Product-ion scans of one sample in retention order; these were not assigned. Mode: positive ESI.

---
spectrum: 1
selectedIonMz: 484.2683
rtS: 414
peaks:
  88.0381: 7
  106.0505: 18
  155.0115: 7
  173.0222: 6
  299.2585: 100
  300.2587: 13
  379.2259: 18
  466.2592: 11
  482.3305: 6
  484.2647: 22

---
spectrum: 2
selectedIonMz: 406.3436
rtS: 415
peaks:
  95.0584: 2
  95.0860: 2
  333.3285: 38
  334.3260: 8
  335.3304: 2
  360.3369: 27
  361.3420: 7
  362.3513: 11
  372.2926: 2
  406.3417: 100

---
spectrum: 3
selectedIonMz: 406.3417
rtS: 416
peaks:
  117.9187: 2
  268.2996: 2
  333.3269: 37
  334.3309: 4
  345.3316: 3
  360.3357: 9
  361.3321: 5
  362.3472: 12
  363.3550: 3
  406.3427: 100

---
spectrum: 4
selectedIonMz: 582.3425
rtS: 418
peaks:
  146.0585: 58
  174.0552: 27
  192.0657: 100
  193.0680: 17
  227.1450: 7
  355.2636: 55
  356.2746: 9
  546.3231: 9
  564.3192: 7
  580.3032: 6

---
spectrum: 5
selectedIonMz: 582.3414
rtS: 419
peaks:
  128.0497: 11
  146.0593: 72
  147.0612: 8
  174.0536: 26
  175.0582: 7
  192.0652: 100
  193.0665: 20
  254.2013: 6
  355.2621: 40
  356.2654: 9

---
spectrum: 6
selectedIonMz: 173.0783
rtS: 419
peaks:
  111.9812: 10
  116.0708: 9
  130.9637: 8
  146.9978: 14
  148.9514: 9
  149.9409: 25
  169.9527: 6
  173.0804: 100

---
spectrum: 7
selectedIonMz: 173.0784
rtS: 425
peaks:
  114.0988: 6
  131.9362: 11
  131.9625: 3
  139.9895: 6
  149.9397: 4
  150.0133: 5
  153.9605: 5
  155.9704: 9
  167.9663: 5
  173.0789: 100

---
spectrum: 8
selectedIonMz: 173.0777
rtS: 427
peaks:
  97.9936: 9
  131.9222: 11
  137.9646: 7
  149.9392: 7
  150.0158: 11
  173.0765: 100

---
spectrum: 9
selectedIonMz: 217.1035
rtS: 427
peaks:
  149.1303: 8
  151.9149: 9
  154.9460: 12
  173.0394: 11
  207.9699: 5
  217.1052: 100

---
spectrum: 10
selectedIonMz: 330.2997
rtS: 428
peaks:
  100.1103: 12
  107.0814: 12
  187.1163: 13
  266.2904: 13
  269.7892: 12
  279.1764: 15
  317.1013: 16
  318.1134: 11
  328.7014: 12
  330.3034: 100

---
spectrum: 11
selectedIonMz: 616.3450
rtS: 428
peaks:
  142.0251: 9
  184.0348: 5
  207.0060: 7
  268.0568: 8
  286.0662: 75
  287.0738: 6
  313.2737: 10
  337.2728: 10
  598.3303: 5
  616.3455: 100

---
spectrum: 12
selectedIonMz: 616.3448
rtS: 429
peaks:
  140.0723: 8
  225.0147: 8
  282.2857: 8
  286.0688: 100
  287.0725: 17
  337.2703: 12
  575.3044: 12
  592.3651: 13
  598.3513: 13
  616.3476: 85

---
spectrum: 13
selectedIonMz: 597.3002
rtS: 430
peaks:
  109.1013: 9
  291.7419: 7
  317.0638: 7
  337.2737: 100
  338.2714: 17
  417.2489: 7
  577.3380: 21
  579.2961: 14
  594.4094: 8
  595.3499: 14

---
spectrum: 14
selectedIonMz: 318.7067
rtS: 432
peaks:
  215.1368: 29
  248.1635: 21
  266.1733: 30
  283.1574: 24
  295.1672: 55
  296.1837: 23
  299.2447: 24
  307.1975: 100
  307.6982: 53
  316.1989: 41

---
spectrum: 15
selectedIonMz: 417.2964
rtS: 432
peaks:
  106.0509: 25
  129.0927: 12
  145.0590: 30
  149.1265: 10
  237.2209: 32
  312.2523: 100
  313.2658: 9
  399.2830: 61
  415.2456: 10
  417.3004: 12

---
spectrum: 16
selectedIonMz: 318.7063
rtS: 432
peaks:
  193.0468: 21
  219.0771: 22
  275.1764: 21
  283.1551: 52
  295.1679: 100
  306.1731: 23
  306.6711: 45
  307.1930: 28
  307.7032: 41
  316.2056: 23

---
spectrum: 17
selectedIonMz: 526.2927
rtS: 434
peaks:
  135.1139: 16
  184.0735: 45
  185.0763: 34
  386.2746: 23
  506.3322: 16
  523.3492: 100
  523.4326: 17
  523.7892: 21
  524.3516: 24
  526.2897: 46

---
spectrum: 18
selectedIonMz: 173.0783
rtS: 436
peaks:
  131.9258: 10
  131.9720: 6
  149.9421: 7
  150.0178: 11
  155.9745: 7
  167.9501: 7
  173.0768: 100

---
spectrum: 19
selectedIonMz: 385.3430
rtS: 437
peaks:
  84.0804: 50
  130.0885: 20
  204.1747: 13
  209.1217: 12
  285.2460: 19
  305.1452: 18
  305.2522: 15
  333.2133: 17
  369.1998: 18
  385.3415: 100

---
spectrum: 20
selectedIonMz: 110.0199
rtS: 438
peaks:
  87.0032: 40
  95.0155: 38
  96.0098: 33
  99.0159: 100
  100.0083: 97
  106.0137: 60

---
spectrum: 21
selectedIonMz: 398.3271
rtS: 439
peaks:
  144.0901: 11
  157.1003: 11
  217.0080: 12
  253.2053: 11
  277.1387: 14
  293.0890: 13
  346.2107: 11
  379.3096: 10
  380.3181: 15
  398.3225: 100

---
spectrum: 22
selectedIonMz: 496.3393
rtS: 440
peaks:
  184.0741: 100
  185.0745: 12
  313.2712: 9
  496.3380: 40

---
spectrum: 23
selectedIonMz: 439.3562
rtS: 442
peaks:
  107.0847: 21
  135.1193: 56
  191.1765: 27
  201.1614: 29
  203.1771: 25
  205.1022: 21
  205.1924: 27
  397.3000: 19
  437.3550: 19
  439.3621: 100

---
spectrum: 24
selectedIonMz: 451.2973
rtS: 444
peaks:
  109.1042: 19
  121.1023: 29
  135.1204: 10
  147.1148: 10
  149.1308: 15
  162.0207: 17
  179.0472: 81
  216.0648: 14
  313.2731: 100
  451.2945: 25

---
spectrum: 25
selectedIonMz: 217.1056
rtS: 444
peaks:
  123.0807: 9
  132.9559: 8
  169.9885: 7
  174.0837: 11
  181.0715: 9
  192.9684: 8
  194.1090: 11
  194.9313: 8
  217.1052: 100

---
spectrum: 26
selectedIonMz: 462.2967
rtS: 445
peaks:
  119.0865: 15
  149.1358: 12
  177.1574: 10
  190.1299: 10
  247.2349: 11
  287.2040: 12
  290.2846: 43
  325.2730: 60
  459.3087: 18
  462.2982: 100

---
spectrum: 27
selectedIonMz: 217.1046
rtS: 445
peaks:
  133.9265: 8
  135.9261: 6
  136.0829: 12
  150.9681: 6
  208.9602: 8
  217.1042: 100

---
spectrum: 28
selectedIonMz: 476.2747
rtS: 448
peaks:
  118.9194: 7
  120.9658: 10
  195.0022: 9
  313.2758: 35
  314.2797: 7
  415.2213: 14
  433.2323: 100
  434.2383: 18
  474.2704: 7
  476.2772: 65

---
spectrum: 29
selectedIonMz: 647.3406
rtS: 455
peaks:
  109.0347: 8
  171.0054: 6
  173.0193: 13
  207.0058: 30
  243.0242: 10
  281.0406: 20
  313.2728: 5
  317.0617: 100
  318.0671: 23
  629.3337: 11

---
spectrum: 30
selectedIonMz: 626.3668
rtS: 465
peaks:
  232.0380: 12
  243.0247: 15
  286.0712: 47
  292.3024: 34
  293.3103: 11
  310.3236: 12
  390.2769: 11
  534.3201: 20
  623.0345: 13
  626.3648: 100

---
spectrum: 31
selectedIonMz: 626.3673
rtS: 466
peaks:
  142.0258: 9
  207.0043: 12
  243.0240: 8
  286.0672: 50
  287.0713: 11
  292.2992: 38
  310.3096: 10
  390.2773: 8
  534.3171: 13
  626.3624: 100

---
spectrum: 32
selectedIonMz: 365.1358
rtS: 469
peaks:
  86.0954: 8
  112.0884: 6
  158.9977: 8
  170.0575: 8
  203.1322: 7
  227.0619: 7
  231.2127: 9
  245.0690: 7
  363.2400: 22
  365.1314: 100

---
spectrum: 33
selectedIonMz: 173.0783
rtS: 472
peaks:
  98.9801: 8
  115.0734: 9
  125.9635: 9
  130.9354: 6
  131.9758: 6
  149.9592: 8
  150.0167: 7
  150.9739: 8
  151.9343: 10
  173.0787: 100

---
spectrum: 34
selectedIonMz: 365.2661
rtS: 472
peaks:
  109.1033: 1
  155.0098: 1
  165.0923: 1
  216.0969: 1
  238.0463: 1
  339.1261: 1
  348.0939: 1
  363.2541: 5
  363.3231: 1
  365.2663: 100

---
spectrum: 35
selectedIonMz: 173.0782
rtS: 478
peaks:
  105.9753: 6
  149.9445: 17
  151.9350: 6
  173.0771: 100

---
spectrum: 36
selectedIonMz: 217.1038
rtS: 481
peaks:
  96.0875: 9
  116.9913: 10
  135.9237: 4
  151.9371: 12
  170.0594: 8
  176.9478: 6
  217.1049: 100

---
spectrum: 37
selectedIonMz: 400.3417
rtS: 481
peaks:
  85.0318: 25
  135.1139: 13
  160.0904: 14
  203.1790: 12
  243.2194: 12
  247.2300: 12
  255.2005: 11
  257.2386: 15
  356.0262: 12
  400.3361: 100

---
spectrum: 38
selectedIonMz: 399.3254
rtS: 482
peaks:
  123.1151: 12
  134.1078: 13
  162.1369: 11
  170.1545: 10
  175.1503: 13
  177.0788: 12
  189.1665: 11
  255.0685: 10
  311.1115: 13
  399.3224: 100

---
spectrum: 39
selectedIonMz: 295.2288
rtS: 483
peaks:
  110.0602: 9
  111.0762: 8
  154.9379: 9
  167.0991: 9
  221.1848: 10
  226.2595: 9
  255.1185: 9
  259.2057: 13
  278.2467: 100
  279.2441: 27

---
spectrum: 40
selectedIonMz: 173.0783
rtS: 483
peaks:
  90.9033: 7
  124.9541: 7
  131.9366: 12
  131.9743: 9
  149.9397: 9
  153.9577: 7
  154.9602: 8
  167.9788: 6
  173.0778: 100

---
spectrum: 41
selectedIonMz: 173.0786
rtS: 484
peaks:
  84.0806: 11
  110.1050: 11
  130.9664: 8
  131.9298: 16
  133.1007: 13
  143.9751: 10
  156.9746: 9
  157.1014: 8
  157.1166: 9
  173.0774: 100

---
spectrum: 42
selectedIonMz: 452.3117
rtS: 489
peaks:
  120.0092: 10
  162.0202: 20
  163.1459: 8
  183.0422: 7
  280.3013: 52
  281.3045: 15
  298.3072: 18
  434.3050: 12
  450.3484: 9
  452.3132: 100

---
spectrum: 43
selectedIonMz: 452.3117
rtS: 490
peaks:
  123.1186: 10
  155.0099: 8
  280.2986: 29
  281.2940: 10
  298.3114: 10
  433.2459: 8
  437.3102: 11
  437.4111: 7
  450.3589: 9
  452.3145: 100

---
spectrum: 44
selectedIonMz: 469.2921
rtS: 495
peaks:
  85.1015: 7
  98.9847: 21
  111.1179: 5
  125.1378: 6
  155.0107: 100
  173.0219: 34
  229.0457: 34
  297.2765: 5
  395.2527: 5
  469.2914: 62

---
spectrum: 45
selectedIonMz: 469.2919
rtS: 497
peaks:
  85.1025: 6
  97.1005: 9
  98.9835: 26
  116.9930: 5
  155.0105: 100
  173.0241: 25
  229.0465: 47
  395.2580: 12
  396.2604: 4
  469.2923: 49

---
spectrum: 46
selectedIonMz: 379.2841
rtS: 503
peaks:
  123.0441: 100
  124.0472: 5
  208.7917: 4
  221.1528: 5
  333.2812: 10
  359.6628: 5
  361.2717: 96
  362.2831: 9
  377.3095: 4
  379.2868: 38

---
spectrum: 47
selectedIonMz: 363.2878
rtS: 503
peaks:
  123.0441: 100
  137.0605: 34
  149.0574: 54
  163.0730: 51
  340.3445: 25
  341.6785: 34
  345.2748: 71
  361.2754: 24
  361.3217: 30
  363.2928: 93

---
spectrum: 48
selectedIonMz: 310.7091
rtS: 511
peaks:
  231.1588: 17
  240.1627: 45
  249.1708: 24
  292.2640: 100
  293.2703: 24
  296.7007: 15
  299.2022: 82
  299.7045: 35
  300.2009: 9
  308.2088: 16

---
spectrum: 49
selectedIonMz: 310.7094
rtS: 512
peaks:
  115.9974: 12
  240.1669: 35
  249.1671: 22
  266.1552: 19
  274.0986: 14
  292.2628: 87
  293.2580: 20
  299.2012: 100
  299.7019: 59
  308.1984: 17

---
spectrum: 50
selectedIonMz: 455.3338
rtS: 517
peaks:
  108.0910: 5
  155.0071: 4
  203.1767: 4
  247.1693: 4
  322.2433: 4
  339.2894: 11
  419.2545: 9
  452.3776: 4
  453.3340: 5
  455.3336: 100

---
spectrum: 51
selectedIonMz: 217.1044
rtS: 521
peaks:
  133.9297: 10
  152.0442: 12
  154.0967: 13
  162.0063: 9
  199.0565: 8
  201.1072: 9
  203.1373: 13
  204.0512: 13
  205.1128: 10
  217.1044: 100

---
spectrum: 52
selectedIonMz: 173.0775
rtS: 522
peaks:
  125.9638: 9
  130.9294: 7
  131.9534: 11
  149.9375: 6
  149.9978: 5
  154.0880: 6
  173.0764: 100

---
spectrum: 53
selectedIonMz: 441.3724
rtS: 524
peaks:
  95.0861: 52
  123.0441: 45
  161.1302: 36
  187.1486: 41
  245.1907: 54
  246.1895: 34
  421.3479: 42
  423.3595: 62
  439.3598: 100
  441.3790: 56

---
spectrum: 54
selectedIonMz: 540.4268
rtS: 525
peaks:
  116.0759: 3
  123.1179: 15
  159.0942: 3
  283.2621: 20
  340.3205: 73
  341.3285: 12
  366.3100: 7
  479.3519: 3
  537.2480: 4
  540.4227: 100

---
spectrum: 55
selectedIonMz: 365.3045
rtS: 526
peaks:
  122.9047: 6
  123.0445: 100
  165.0896: 6
  193.1143: 5
  283.0789: 5
  319.2207: 7
  347.1732: 5
  347.2987: 24
  348.2959: 17
  365.3094: 65

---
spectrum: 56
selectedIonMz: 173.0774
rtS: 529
peaks:
  142.9652: 12
  149.9315: 5
  154.9794: 13
  167.9404: 9
  168.9111: 12
  173.0789: 100

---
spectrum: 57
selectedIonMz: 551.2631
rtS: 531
peaks:
  142.0256: 6
  342.9143: 5
  407.2233: 7
  423.2495: 5
  434.2181: 5
  435.2125: 5
  495.2751: 12
  523.2761: 44
  537.0134: 5
  551.2618: 100

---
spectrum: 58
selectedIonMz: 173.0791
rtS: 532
peaks:
  114.9486: 8
  155.9756: 11
  173.0788: 100

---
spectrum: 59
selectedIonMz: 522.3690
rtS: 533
peaks:
  142.0260: 100
  155.0086: 23
  161.1293: 7
  175.1473: 10
  184.0734: 8
  353.3029: 72
  354.3018: 14
  381.3520: 15
  467.3405: 14
  519.8389: 7

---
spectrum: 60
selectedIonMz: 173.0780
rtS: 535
peaks:
  126.9249: 5
  131.9522: 6
  153.9405: 6
  154.9661: 4
  173.0784: 100

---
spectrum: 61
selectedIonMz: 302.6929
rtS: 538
peaks:
  131.0888: 16
  133.1025: 12
  140.0665: 16
  215.1796: 18
  217.1945: 12
  259.1643: 15
  291.1839: 100
  291.6842: 50
  300.1910: 32
  300.6896: 20

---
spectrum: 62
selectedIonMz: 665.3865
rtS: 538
peaks:
  133.0973: 18
  155.0108: 12
  181.0501: 14
  213.0703: 13
  339.2923: 14
  341.3046: 11
  525.4910: 11
  663.4244: 13
  663.4618: 20
  665.3880: 100

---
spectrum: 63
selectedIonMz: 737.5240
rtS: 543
peaks:
  263.2370: 24
  335.1695: 24
  377.2665: 20
  382.2467: 51
  382.7426: 20
  383.2462: 100
  383.7445: 48
  384.2425: 61
  384.7444: 28
  411.2049: 20

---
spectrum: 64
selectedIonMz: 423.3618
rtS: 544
peaks:
  155.0101: 26
  159.1187: 11
  163.1500: 12
  165.0916: 22
  173.0239: 17
  183.0406: 18
  203.1816: 25
  269.2301: 12
  421.2911: 14
  423.3604: 100

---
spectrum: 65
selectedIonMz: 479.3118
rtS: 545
peaks:
  201.1069: 15
  263.2317: 16
  295.0610: 16
  308.3300: 36
  339.2896: 14
  373.2256: 14
  422.8581: 14
  477.2427: 16
  477.3364: 19
  479.3095: 100

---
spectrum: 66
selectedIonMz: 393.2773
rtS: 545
peaks:
  123.0433: 100
  137.0593: 21
  149.0591: 44
  159.1140: 17
  163.0702: 16
  167.0824: 14
  180.1258: 14
  255.1426: 14
  373.3056: 36
  391.3163: 51

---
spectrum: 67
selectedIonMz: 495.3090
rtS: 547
peaks:
  118.1171: 18
  155.0094: 43
  186.0840: 16
  313.2662: 16
  341.3040: 100
  342.3150: 39
  399.4631: 15
  421.2741: 18
  493.3256: 25
  495.3085: 42

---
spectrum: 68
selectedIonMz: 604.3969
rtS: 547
peaks:
  155.1019: 5
  173.0213: 6
  198.0541: 11
  216.0632: 100
  217.0666: 12
  389.3477: 4
  604.3967: 12

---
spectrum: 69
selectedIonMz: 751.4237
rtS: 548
peaks:
  138.0632: 4
  184.0790: 5
  385.1469: 7
  395.2456: 4
  397.2906: 6
  401.2191: 5
  401.2675: 8
  402.2671: 4
  735.6420: 4
  751.4246: 100

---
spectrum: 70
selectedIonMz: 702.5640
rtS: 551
peaks:
  184.0733: 15
  348.2866: 100
  349.2901: 26
  363.2513: 5
  377.2673: 59
  378.2729: 13

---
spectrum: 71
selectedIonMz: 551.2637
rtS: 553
peaks:
  166.0558: 5
  407.2212: 5
  436.2250: 9
  450.2354: 6
  451.2503: 8
  463.2148: 9
  464.2131: 6
  509.2572: 5
  549.3666: 5
  551.2664: 100

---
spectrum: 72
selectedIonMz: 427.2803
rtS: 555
peaks:
  86.0980: 11
  155.0159: 15
  179.0724: 12
  231.2063: 12
  253.1362: 12
  407.3591: 11
  425.2081: 12
  425.3234: 31
  425.3763: 17
  427.2786: 100

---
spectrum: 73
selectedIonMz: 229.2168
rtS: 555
peaks:
  90.0653: 8
  95.0847: 8
  103.0738: 7
  117.0918: 8
  135.1172: 7
  139.1084: 10
  154.0488: 10
  163.9635: 7
  211.2029: 11
  229.2167: 100

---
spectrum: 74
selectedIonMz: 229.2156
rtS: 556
peaks:
  75.0449: 10
  95.0863: 6
  103.0741: 24
  118.9680: 5
  125.0937: 9
  135.0838: 10
  163.9594: 10
  181.9488: 9
  185.9966: 9
  229.2134: 100

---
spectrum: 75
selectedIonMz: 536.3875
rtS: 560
peaks:
  142.0257: 100
  145.1046: 5
  161.1337: 9
  175.1498: 8
  297.2563: 5
  367.2772: 6
  367.3189: 34
  395.3646: 21
  396.3683: 5
  534.3870: 6

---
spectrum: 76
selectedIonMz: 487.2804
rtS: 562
peaks:
  148.9977: 17
  184.0760: 10
  223.0328: 9
  249.0666: 11
  339.2846: 21
  379.2777: 11
  466.7509: 10
  468.3512: 8
  485.2676: 11
  487.2789: 100

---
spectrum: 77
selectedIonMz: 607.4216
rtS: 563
peaks:
  165.0904: 100
  166.0936: 9
  167.1008: 5
  431.3882: 33
  432.3881: 11
  547.2373: 5
  605.4101: 4

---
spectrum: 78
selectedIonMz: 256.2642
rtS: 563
peaks:
  97.1013: 11
  131.1236: 8
  141.1191: 7
  166.9822: 7
  188.9724: 9
  202.1556: 13
  219.2054: 9
  239.1434: 10
  251.9163: 8
  256.2608: 100

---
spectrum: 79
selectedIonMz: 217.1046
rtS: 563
peaks:
  151.9805: 11
  192.0013: 17
  192.9621: 10
  193.9929: 8
  206.1291: 11
  207.0112: 11
  217.1048: 100

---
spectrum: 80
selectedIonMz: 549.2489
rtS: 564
peaks:
  184.0758: 15
  421.2403: 10
  433.1922: 9
  461.2034: 7
  465.2325: 10
  521.2533: 8
  522.2587: 5
  532.3282: 4
  547.3445: 6
  549.2490: 100

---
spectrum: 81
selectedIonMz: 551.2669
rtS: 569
peaks:
  133.0989: 6
  142.0283: 6
  369.3415: 14
  423.2559: 9
  441.3864: 6
  463.2182: 7
  495.2733: 7
  523.2615: 18
  549.2687: 9
  551.2648: 100

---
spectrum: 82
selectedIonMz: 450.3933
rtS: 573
peaks:
  137.0592: 96
  138.0629: 7
  151.0774: 5
  389.3418: 100
  390.3438: 31
  391.3574: 5
  412.3673: 5

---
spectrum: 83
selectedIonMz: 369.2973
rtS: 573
peaks:
  109.1052: 5
  117.0585: 7
  119.0839: 6
  137.0973: 7
  178.1230: 8
  215.1296: 6
  269.9882: 6
  348.7640: 6
  367.2131: 6
  369.2973: 100

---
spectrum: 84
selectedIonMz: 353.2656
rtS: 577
peaks:
  95.0847: 4
  220.0745: 3
  331.3243: 5
  332.3111: 4
  334.8809: 4
  345.2357: 4
  351.2332: 15
  351.2737: 7
  351.7520: 4
  353.2661: 100

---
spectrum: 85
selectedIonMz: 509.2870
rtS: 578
peaks:
  125.0577: 2
  137.1217: 2
  142.0259: 13
  147.1153: 4
  173.1337: 2
  175.1466: 2
  189.1238: 2
  369.3495: 6
  506.4088: 2
  509.2861: 100

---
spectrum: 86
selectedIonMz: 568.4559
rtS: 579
peaks:
  123.1175: 11
  311.2943: 34
  312.3014: 9
  368.3513: 81
  369.3554: 20
  423.3593: 9
  565.2502: 3
  568.4557: 100

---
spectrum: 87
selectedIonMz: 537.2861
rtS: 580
peaks:
  104.1072: 5
  142.0261: 30
  421.2400: 7
  422.2421: 9
  435.2522: 8
  437.2697: 7
  509.2932: 14
  510.3062: 9
  522.2602: 9
  537.2850: 100

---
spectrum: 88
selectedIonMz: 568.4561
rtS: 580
peaks:
  123.1167: 11
  311.2531: 4
  311.2929: 27
  368.3521: 74
  369.3517: 19
  387.2611: 4
  423.3586: 5
  565.2141: 4
  565.3408: 3
  568.4572: 100

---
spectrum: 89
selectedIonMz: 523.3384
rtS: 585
peaks:
  95.0842: 9
  98.9825: 11
  142.0262: 100
  147.1194: 6
  155.0109: 35
  173.0180: 7
  229.0469: 18
  383.3639: 16
  521.3082: 7
  523.3434: 25

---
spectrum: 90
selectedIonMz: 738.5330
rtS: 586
peaks:
  126.0209: 52
  337.2539: 20
  355.2633: 17
  379.2809: 23
  462.2658: 36
  480.2770: 100
  481.2751: 20
  482.2777: 11
  498.2878: 33
  499.2885: 15

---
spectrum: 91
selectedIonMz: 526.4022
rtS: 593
peaks:
  119.0858: 4
  142.0265: 100
  143.0282: 7
  161.1296: 4
  304.1467: 4
  343.2259: 5
  383.3728: 11
  443.2298: 4
  523.2963: 5
  526.3987: 16

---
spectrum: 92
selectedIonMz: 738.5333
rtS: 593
peaks:
  126.0213: 39
  337.2491: 16
  355.2635: 13
  379.2830: 34
  462.2673: 32
  480.2757: 100
  481.2808: 29
  482.2794: 10
  498.2884: 52
  499.2901: 11

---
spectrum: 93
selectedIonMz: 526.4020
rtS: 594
peaks:
  123.1215: 14
  142.0021: 9
  142.0269: 100
  241.0353: 8
  343.3051: 8
  383.3648: 26
  523.3228: 8
  523.3637: 9
  524.3867: 13
  526.3976: 27

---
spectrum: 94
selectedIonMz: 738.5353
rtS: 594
peaks:
  126.0219: 50
  199.1462: 7
  337.2503: 28
  355.2591: 13
  462.2685: 25
  463.2674: 8
  480.2766: 100
  481.2816: 31
  482.2788: 11
  498.2892: 38

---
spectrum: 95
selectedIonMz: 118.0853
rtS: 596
peaks:
  76.9330: 7
  118.0860: 100

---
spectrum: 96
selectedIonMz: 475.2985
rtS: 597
peaks:
  251.0476: 98
  307.1104: 94
  308.1126: 18
  363.1709: 100
  364.1758: 34
  419.2329: 62
  420.2359: 13
  472.3247: 5
  475.2975: 65

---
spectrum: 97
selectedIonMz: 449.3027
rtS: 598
peaks:
  83.0858: 5
  95.0849: 7
  98.9858: 15
  127.0158: 6
  155.0103: 64
  183.0424: 100
  201.0536: 13
  324.3033: 4
  447.2667: 5
  449.3044: 54

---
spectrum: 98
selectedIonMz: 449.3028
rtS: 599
peaks:
  83.0884: 7
  98.9837: 12
  123.1181: 8
  127.0159: 17
  155.0101: 70
  183.0402: 100
  184.0425: 7
  201.0504: 24
  447.2660: 14
  449.3021: 33

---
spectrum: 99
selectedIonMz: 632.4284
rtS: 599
peaks:
  137.0601: 6
  173.0225: 4
  198.0553: 12
  216.0632: 100
  217.0632: 6
  632.4302: 10

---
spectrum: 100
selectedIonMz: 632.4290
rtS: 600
peaks:
  173.0232: 5
  198.0512: 6
  216.0622: 100
  217.0659: 7
  632.4270: 11

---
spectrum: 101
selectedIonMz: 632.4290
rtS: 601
peaks:
  137.0570: 5
  145.1011: 4
  198.0517: 19
  216.0634: 100
  217.0652: 13
  279.2302: 7
  558.4465: 5
  576.4936: 4
  591.1539: 4
  632.4331: 11

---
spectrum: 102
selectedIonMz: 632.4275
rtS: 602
peaks:
  97.0319: 11
  119.0822: 9
  121.0999: 9
  137.0625: 10
  175.1093: 9
  216.0619: 100
  263.0600: 9
  279.2356: 12
  590.3875: 9
  617.7709: 12

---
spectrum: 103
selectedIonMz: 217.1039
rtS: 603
peaks:
  133.9275: 16
  182.8928: 11
  217.1041: 100

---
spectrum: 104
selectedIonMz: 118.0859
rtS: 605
peaks:
  118.0842: 100

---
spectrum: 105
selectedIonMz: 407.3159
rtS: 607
peaks:
  89.0588: 12
  123.0428: 100
  133.1015: 20
  135.1147: 21
  223.1113: 11
  361.2689: 65
  362.2831: 22
  389.3333: 12
  390.3318: 13
  407.3163: 48

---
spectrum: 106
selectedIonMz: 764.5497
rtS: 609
peaks:
  126.0212: 33
  148.0034: 19
  184.0732: 39
  355.2701: 16
  462.2639: 16
  480.2762: 100
  481.2821: 19
  498.2875: 36
  761.4968: 17
  761.5861: 14

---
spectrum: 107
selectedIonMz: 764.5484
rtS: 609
peaks:
  126.0224: 83
  148.0014: 30
  184.0735: 98
  337.2505: 37
  462.2696: 39
  480.2751: 100
  481.2830: 42
  498.2855: 48
  499.2834: 22
  761.5881: 30

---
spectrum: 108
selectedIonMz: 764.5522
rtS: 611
peaks:
  126.0216: 55
  184.0726: 49
  337.2526: 42
  462.2679: 51
  463.2751: 22
  480.2775: 100
  481.2795: 38
  498.2890: 46
  503.2606: 30
  761.5079: 32

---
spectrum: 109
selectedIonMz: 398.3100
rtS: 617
peaks:
  137.0604: 100
  151.0777: 8
  163.0747: 10
  173.0938: 4
  177.0908: 28
  191.1077: 20
  228.1270: 4
  351.1906: 7
  369.1912: 5
  398.3076: 91

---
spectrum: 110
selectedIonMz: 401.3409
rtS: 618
peaks:
  137.0593: 100
  138.0632: 7
  163.0747: 5
  173.0992: 23
  177.0915: 29
  191.1058: 33
  381.3177: 11
  382.3121: 6
  399.3214: 43
  401.3358: 12

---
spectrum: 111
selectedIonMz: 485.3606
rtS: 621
peaks:
  229.2139: 2
  239.2333: 4
  257.2456: 11
  258.2530: 2
  275.2602: 4
  342.2489: 1
  482.3618: 1
  483.2928: 1
  483.3508: 3
  485.3602: 100

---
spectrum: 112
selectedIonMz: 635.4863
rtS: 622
peaks:
  216.0641: 24
  295.1085: 7
  321.2405: 9
  337.2371: 7
  365.2853: 5
  538.5178: 12
  632.4344: 8
  632.5071: 5
  633.4277: 9
  635.4864: 100

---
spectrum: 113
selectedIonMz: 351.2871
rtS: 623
peaks:
  123.0807: 7
  136.0901: 6
  179.1436: 5
  247.2392: 6
  293.2139: 16
  294.2345: 6
  349.1895: 7
  349.2390: 6
  349.2746: 39
  351.2840: 100

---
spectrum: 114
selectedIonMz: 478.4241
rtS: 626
peaks:
  137.0588: 94
  417.3731: 100
  418.3786: 18
  478.4247: 10

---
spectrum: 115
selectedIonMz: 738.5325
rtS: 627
peaks:
  126.0205: 50
  184.0752: 50
  306.2802: 15
  337.2552: 23
  355.2612: 22
  462.2652: 30
  480.2762: 100
  481.2757: 18
  498.2876: 53
  499.2870: 20

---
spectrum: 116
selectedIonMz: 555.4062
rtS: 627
peaks:
  137.0589: 50
  145.0489: 53
  175.1470: 26
  189.1625: 24
  217.2010: 34
  223.0625: 51
  225.0424: 31
  371.1029: 32
  389.3475: 59
  411.3593: 100

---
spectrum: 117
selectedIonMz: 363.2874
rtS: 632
peaks:
  85.1006: 1
  123.1230: 1
  177.1615: 1
  199.1431: 1
  229.0543: 1
  245.0797: 1
  339.2244: 1
  348.2652: 1
  361.2188: 1
  363.2879: 100

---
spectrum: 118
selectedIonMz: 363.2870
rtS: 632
peaks:
  95.0845: 1
  165.9052: 1
  199.0926: 1
  200.8866: 1
  235.0641: 1
  339.2112: 1
  361.1860: 1
  361.2754: 2
  361.3146: 1
  363.2869: 100

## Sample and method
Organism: Mus musculus
Mass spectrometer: Bruker impact HD (Q-TOF)
Time: embryonic day 15.5
Study: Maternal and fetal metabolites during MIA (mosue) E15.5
